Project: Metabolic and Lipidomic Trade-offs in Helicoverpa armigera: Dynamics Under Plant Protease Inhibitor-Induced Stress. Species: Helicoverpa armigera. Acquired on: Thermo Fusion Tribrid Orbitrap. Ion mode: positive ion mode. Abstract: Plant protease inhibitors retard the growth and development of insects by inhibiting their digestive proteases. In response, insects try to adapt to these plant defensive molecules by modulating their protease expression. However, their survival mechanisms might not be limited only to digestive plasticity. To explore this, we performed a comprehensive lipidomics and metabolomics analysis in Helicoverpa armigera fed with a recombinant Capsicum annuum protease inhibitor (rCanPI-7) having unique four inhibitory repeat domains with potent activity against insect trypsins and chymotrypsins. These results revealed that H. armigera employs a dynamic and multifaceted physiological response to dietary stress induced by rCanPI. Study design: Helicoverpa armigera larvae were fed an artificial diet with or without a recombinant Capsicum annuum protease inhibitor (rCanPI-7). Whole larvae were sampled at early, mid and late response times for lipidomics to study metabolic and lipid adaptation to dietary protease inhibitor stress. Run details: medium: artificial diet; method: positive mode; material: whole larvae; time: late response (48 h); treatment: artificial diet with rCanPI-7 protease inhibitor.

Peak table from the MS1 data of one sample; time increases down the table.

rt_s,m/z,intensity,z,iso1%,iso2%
371,645.409,4.3e4,-,-,-
373,790.556,6.0e4,-,-,-
373,333.165,4.7e4,-,-,-
375,721.532,1.3e5,1,45,-
375,450.376,6.9e4,-,-,-
375,677.456,4.5e4,-,-,-
377,1144.956,5.3e4,3,130,-
380,409.412,2.8e5,1,28,-
380,372.345,1.6e5,1,22,-
380,394.326,1.1e5,1,28,-
380,411.305,7.7e4,-,-,-
380,398.433,4.7e4,-,-,-
382,836.536,4.4e5,1,42,13
382,310.308,9.1e4,-,-,-
382,574.443,7.5e4,1,44,-
382,442.422,7.3e4,1,34,-
382,645.466,6.8e4,-,-,-
382,353.281,5.5e4,-,-,-
382,478.386,5.4e4,-,-,-
382,370.311,5.4e4,-,-,-
384,544.432,1.2e6,1,33,-
384,439.354,9.9e5,1,33,5
384,537.331,5.5e5,1,39,-
384,543.412,4.5e5,1,32,-
384,551.367,2.2e5,1,31,-
384,546.412,1.9e5,1,42,-
384,409.344,1.4e5,1,31,-
384,357.313,1.2e5,1,28,-
384,403.333,1.1e5,1,34,-
384,339.302,1.1e5,1,28,-
384,381.312,9.6e4,1,30,-
384,483.341,8.7e4,-,-,-
384,517.364,5.8e4,-,-,-
384,352.895,5.4e4,-,-,-
386,530.417,8.8e4,1,39,-
388,409.290,2.0e5,1,23,-
388,431.381,1.7e5,1,28,-
388,455.331,1.5e5,-,-,-
388,518.311,1.5e5,1,23,-
388,430.361,9.6e4,1,29,-
388,424.280,8.6e4,-,-,-
388,395.274,7.2e4,-,-,-
388,340.391,6.8e4,-,-,-
388,266.171,4.9e4,-,-,-
388,362.300,4.5e4,-,-,-
389,852.531,2.0e5,1,54,-
389,453.327,7.6e4,-,-,-
389,367.279,5.5e4,-,-,-
391,428.382,6.8e4,-,-,-
391,686.458,4.6e4,-,-,-
393,560.464,3.1e5,1,38,-
393,559.443,1.8e5,1,29,-
393,429.402,6.2e4,1,31,-
393,488.869,5.7e4,-,-,-
393,746.407,5.1e4,1,48,-
395,537.388,1.1e6,1,37,8
395,565.361,6.6e5,1,34,5
395,553.362,2.1e5,1,41,-
395,430.911,1.5e5,-,-,-
395,226.950,8.2e4,-,-,-
395,362.924,8.0e4,-,-,-
395,420.882,7.5e4,-,-,-
395,788.503,6.2e4,1,50,-
395,581.335,5.6e4,1,36,-
395,515.406,5.3e4,-,-,-
395,422.300,4.7e4,-,-,-
397,543.379,2.2e5,1,33,-
397,413.317,7.9e4,-,-,-
397,347.290,6.2e4,1,24,-
397,424.894,6.2e4,-,-,-
397,637.302,5.9e4,1,36,-
398,325.308,3.5e5,1,24,-
398,328.319,2.1e5,1,23,-
398,566.885,7.8e4,-,-,-
398,342.334,7.3e4,-,-,-
398,634.872,5.7e4,-,-,-
398,556.527,5.6e4,3,81,-
398,654.328,5.2e4,-,-,-
400,351.323,1.9e5,1,26,-
400,723.548,1.7e5,1,43,-
400,293.245,1.2e5,1,24,-
400,498.898,8.4e4,-,-,-
400,421.290,6.6e4,-,-,-
400,413.386,5.0e4,-,-,-
400,492.881,4.5e4,-,-,-
402,552.399,7.9e5,1,29,-
406,381.334,1.7e5,1,28,-
406,571.370,5.9e4,-,-,-
406,403.316,5.8e4,-,-,-
406,565.289,5.5e4,-,-,-
407,549.315,3.1e5,1,34,-
407,647.253,2.1e5,1,36,-
407,511.280,2.0e5,1,31,-
407,572.391,1.2e5,1,34,-
407,685.461,1.0e5,-,-,-
407,579.267,1.0e5,1,33,-
407,715.241,5.0e4,-,-,-
409,456.402,1.2e6,1,33,4
409,828.557,4.8e4,-,-,-
411,527.333,1.1e6,1,35,7
